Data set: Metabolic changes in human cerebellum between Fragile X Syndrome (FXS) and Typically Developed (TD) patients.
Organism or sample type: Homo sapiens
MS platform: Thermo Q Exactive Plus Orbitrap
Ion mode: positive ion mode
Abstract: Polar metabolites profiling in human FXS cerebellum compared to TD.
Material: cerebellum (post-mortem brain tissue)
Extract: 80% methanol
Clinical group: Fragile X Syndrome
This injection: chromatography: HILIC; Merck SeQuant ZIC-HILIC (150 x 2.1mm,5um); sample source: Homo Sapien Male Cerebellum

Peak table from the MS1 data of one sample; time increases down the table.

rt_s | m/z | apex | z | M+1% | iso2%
500 | 230.175 | 2.3e4 | - | - | -
502 | 146.165 | 1.6e5 | - | - | -
502 | 222.968 | 4.7e4 | - | - | -
502 | 399.250 | 3.2e4 | - | - | -
503 | 576.193 | 1.1e5 | 1 | 20 | -
503 | 137.046 | 5.1e4 | - | - | -
503 | 156.007 | 3.3e4 | - | - | -
503 | 75.056 | 3.1e4 | - | - | -
503 | 182.009 | 2.9e4 | - | - | -
503 | 176.092 | 2.6e4 | - | - | -
503 | 663.453 | 2.6e4 | - | - | -
505 | 186.017 | 4.3e4 | - | - | -
505 | 134.081 | 4.1e4 | - | - | -
505 | 174.007 | 2.8e4 | - | - | -
505 | 199.997 | 2.6e4 | - | - | -
505 | 153.091 | 2.4e4 | - | - | -
505 | 206.083 | 2.2e4 | - | - | -
505 | 181.122 | 2.2e4 | - | - | -
505 | 228.973 | 2.1e4 | - | - | -
505 | 169.097 | 1.7e4 | - | - | -
506 | 560.470 | 8.0e4 | - | - | -
506 | 155.043 | 6.8e4 | - | - | -
506 | 177.025 | 4.8e4 | - | - | -
506 | 360.150 | 4.2e4 | - | - | -
506 | 388.181 | 4.2e4 | - | - | -
506 | 93.041 | 2.9e4 | - | - | -
506 | 255.018 | 2.6e4 | - | - | -
506 | 188.092 | 2.5e4 | - | - | -
506 | 387.198 | 2.4e4 | - | - | -
506 | 219.027 | 2.0e4 | - | - | -
506 | 130.106 | 2.0e4 | - | - | -
508 | 263.081 | 8.6e4 | - | - | -
508 | 577.413 | 4.0e4 | - | - | -
508 | 201.976 | 3.1e4 | - | - | -
508 | 244.191 | 3.0e4 | - | - | -
508 | 180.138 | 2.9e4 | - | - | -
508 | 113.104 | 2.1e4 | - | - | -
509 | 214.971 | 6.7e4 | - | - | -
509 | 256.916 | 4.6e4 | - | - | -
509 | 137.946 | 3.5e4 | - | - | -
509 | 163.054 | 2.1e4 | - | - | -
509 | 157.170 | 1.9e4 | - | - | -
511 | 235.129 | 1.6e5 | 1 | 12 | -
511 | 212.053 | 7.7e4 | - | - | -
511 | 222.962 | 5.9e4 | - | - | -
511 | 313.176 | 4.0e4 | - | - | -
511 | 201.160 | 3.2e4 | - | - | -
511 | 251.070 | 3.0e4 | - | - | -
511 | 139.087 | 2.9e4 | - | - | -
511 | 684.202 | 2.1e4 | - | - | -
511 | 136.912 | 2.1e4 | - | - | -
511 | 230.248 | 2.0e4 | - | - | -
512 | 128.954 | 1.2e5 | - | - | -
512 | 172.060 | 9.6e4 | - | - | -
512 | 144.928 | 9.4e4 | - | - | -
512 | 248.931 | 3.0e4 | - | - | -
512 | 142.098 | 2.3e4 | - | - | -
512 | 212.212 | 1.9e4 | - | - | -
513 | 162.907 | 4.6e4 | - | - | -
513 | 274.274 | 3.4e4 | - | - | -
513 | 160.901 | 3.3e4 | - | - | -
513 | 100.040 | 2.3e4 | - | - | -
513 | 123.079 | 2.2e4 | - | - | -
513 | 118.069 | 2.1e4 | - | - | -
513 | 143.118 | 1.9e4 | - | - | -
513 | 184.889 | 1.9e4 | - | - | -
515 | 264.119 | 1.6e5 | - | - | -
515 | 80.050 | 1.3e5 | - | - | -
515 | 250.927 | 3.4e4 | - | - | -
515 | 242.043 | 3.1e4 | - | - | -
515 | 155.997 | 2.9e4 | - | - | -
515 | 119.957 | 2.8e4 | - | - | -
515 | 307.949 | 2.7e4 | - | - | -
515 | 183.102 | 2.4e4 | - | - | -
515 | 124.076 | 2.3e4 | - | - | -
515 | 192.138 | 2.2e4 | - | - | -
515 | 231.112 | 2.1e4 | - | - | -
515 | 116.127 | 1.8e4 | - | - | -
516 | 202.071 | 6.9e4 | - | - | -
516 | 178.123 | 5.4e4 | - | - | -
516 | 79.042 | 5.0e4 | - | - | -
516 | 199.983 | 3.8e4 | - | - | -
516 | 224.978 | 3.7e4 | - | - | -
516 | 133.101 | 2.8e4 | - | - | -
516 | 141.091 | 2.8e4 | - | - | -
516 | 190.050 | 2.5e4 | - | - | -
516 | 212.165 | 2.5e4 | - | - | -
516 | 164.136 | 2.4e4 | - | - | -
516 | 96.064 | 2.0e4 | - | - | -
518 | 128.071 | 1.4e5 | - | - | -
518 | 82.066 | 3.3e4 | - | - | -
518 | 160.181 | 3.2e4 | - | - | -
518 | 78.956 | 3.1e4 | - | - | -
518 | 82.014 | 2.4e4 | - | - | -
518 | 83.050 | 2.3e4 | - | - | -
519 | 150.014 | 8.3e4 | - | - | -
519 | 216.008 | 7.2e4 | - | - | -
519 | 128.996 | 4.0e4 | - | - | -
519 | 168.044 | 3.9e4 | - | - | -
519 | 228.123 | 2.9e4 | - | - | -
519 | 200.165 | 2.7e4 | - | - | -
521 | 88.079 | 4.0e4 | - | - | -
521 | 104.082 | 3.1e4 | - | - | -
521 | 214.007 | 3.0e4 | - | - | -
522 | 315.158 | 1.6e5 | - | - | -
522 | 76.040 | 1.4e5 | - | - | -
522 | 309.023 | 5.8e4 | - | - | -
522 | 209.069 | 5.4e4 | - | - | -
522 | 172.986 | 4.6e4 | - | - | -
522 | 331.004 | 4.4e4 | - | - | -
522 | 170.022 | 3.2e4 | - | - | -
522 | 193.095 | 3.1e4 | - | - | -
522 | 536.165 | 2.7e4 | - | - | -
522 | 199.011 | 2.1e4 | - | - | -
524 | 308.091 | 1.6e5 | - | - | -
524 | 104.107 | 1.6e5 | - | - | -
524 | 381.079 | 1.5e5 | - | - | -
524 | 263.074 | 8.5e4 | - | - | -
524 | 207.998 | 7.0e4 | - | - | -
524 | 213.952 | 5.4e4 | - | - | -
524 | 148.052 | 5.1e4 | - | - | -
524 | 227.114 | 4.8e4 | - | - | -
524 | 276.001 | 4.4e4 | - | - | -
524 | 124.087 | 4.1e4 | - | - | -
524 | 394.997 | 4.0e4 | - | - | -
524 | 212.081 | 3.6e4 | - | - | -
524 | 144.102 | 3.3e4 | - | - | -
524 | 185.032 | 3.2e4 | - | - | -
525 | 148.053 | 1.1e5 | - | - | -
525 | 212.104 | 6.5e4 | - | - | -
525 | 427.151 | 5.9e4 | - | - | -
525 | 148.069 | 5.7e4 | - | - | -
525 | 375.010 | 5.6e4 | - | - | -
525 | 143.154 | 5.1e4 | - | - | -
525 | 279.012 | 4.7e4 | - | - | -
525 | 431.119 | 4.6e4 | - | - | -
525 | 261.108 | 4.3e4 | - | - | -
525 | 170.093 | 4.2e4 | - | - | -
525 | 361.059 | 4.0e4 | - | - | -
525 | 311.018 | 3.2e4 | - | - | -
525 | 213.123 | 3.1e4 | - | - | -
525 | 211.056 | 2.8e4 | - | - | -
525 | 265.104 | 2.5e4 | - | - | -
525 | 234.071 | 2.3e4 | - | - | -
525 | 290.269 | 1.9e4 | - | - | -
525 | 300.195 | 1.9e4 | - | - | -
527 | 364.121 | 1.6e5 | - | - | -
527 | 384.115 | 1.4e5 | - | - | -
527 | 247.002 | 1.2e5 | - | - | -
527 | 170.042 | 8.7e4 | - | - | -
527 | 380.095 | 8.6e4 | - | - | -
527 | 286.033 | 6.3e4 | - | - | -
527 | 186.016 | 6.1e4 | - | - | -
527 | 195.003 | 6.1e4 | - | - | -
527 | 445.165 | 5.8e4 | - | - | -
527 | 203.012 | 5.6e4 | - | - | -
527 | 329.149 | 4.3e4 | - | - | -
527 | 266.988 | 4.2e4 | - | - | -
527 | 317.083 | 3.8e4 | - | - | -
527 | 352.030 | 3.6e4 | - | - | -
527 | 279.047 | 3.5e4 | - | - | -
527 | 388.989 | 3.3e4 | - | - | -
527 | 226.038 | 2.9e4 | - | - | -
527 | 200.128 | 2.7e4 | - | - | -
527 | 201.007 | 2.6e4 | - | - | -
527 | 141.066 | 2.5e4 | - | - | -
528 | 353.028 | 1.3e5 | - | - | -
528 | 260.027 | 1.0e5 | - | - | -
528 | 184.063 | 9.0e4 | - | - | -
528 | 419.036 | 7.2e4 | - | - | -
528 | 342.139 | 7.0e4 | - | - | -
528 | 154.087 | 4.3e4 | - | - | -
528 | 366.109 | 4.3e4 | - | - | -
528 | 239.970 | 4.1e4 | - | - | -
528 | 150.076 | 3.1e4 | - | - | -
528 | 212.081 | 2.8e4 | - | - | -
528 | 182.009 | 2.5e4 | - | - | -
530 | 89.108 | 1.5e5 | - | - | -
530 | 149.058 | 1.2e5 | - | - | -
530 | 421.111 | 5.4e4 | - | - | -
530 | 449.133 | 4.8e4 | - | - | -
530 | 85.029 | 4.7e4 | - | - | -
530 | 441.018 | 4.5e4 | - | - | -
530 | 258.110 | 3.9e4 | - | - | -
530 | 239.106 | 3.5e4 | - | - | -
530 | 94.066 | 3.5e4 | - | - | -
530 | 461.138 | 3.3e4 | - | - | -
530 | 191.970 | 3.1e4 | - | - | -
530 | 285.181 | 2.7e4 | - | - | -
530 | 173.165 | 2.7e4 | - | - | -
530 | 75.056 | 2.7e4 | - | - | -
530 | 319.960 | 2.6e4 | - | - | -
530 | 266.013 | 2.6e4 | - | - | -
531 | 395.161 | 1.4e5 | - | - | -
531 | 86.097 | 1.1e5 | - | - | -
531 | 399.144 | 8.6e4 | - | - | -
531 | 115.087 | 7.2e4 | - | - | -
531 | 387.046 | 6.9e4 | - | - | -
531 | 131.034 | 6.5e4 | - | - | -
531 | 130.045 | 5.5e4 | - | - | -
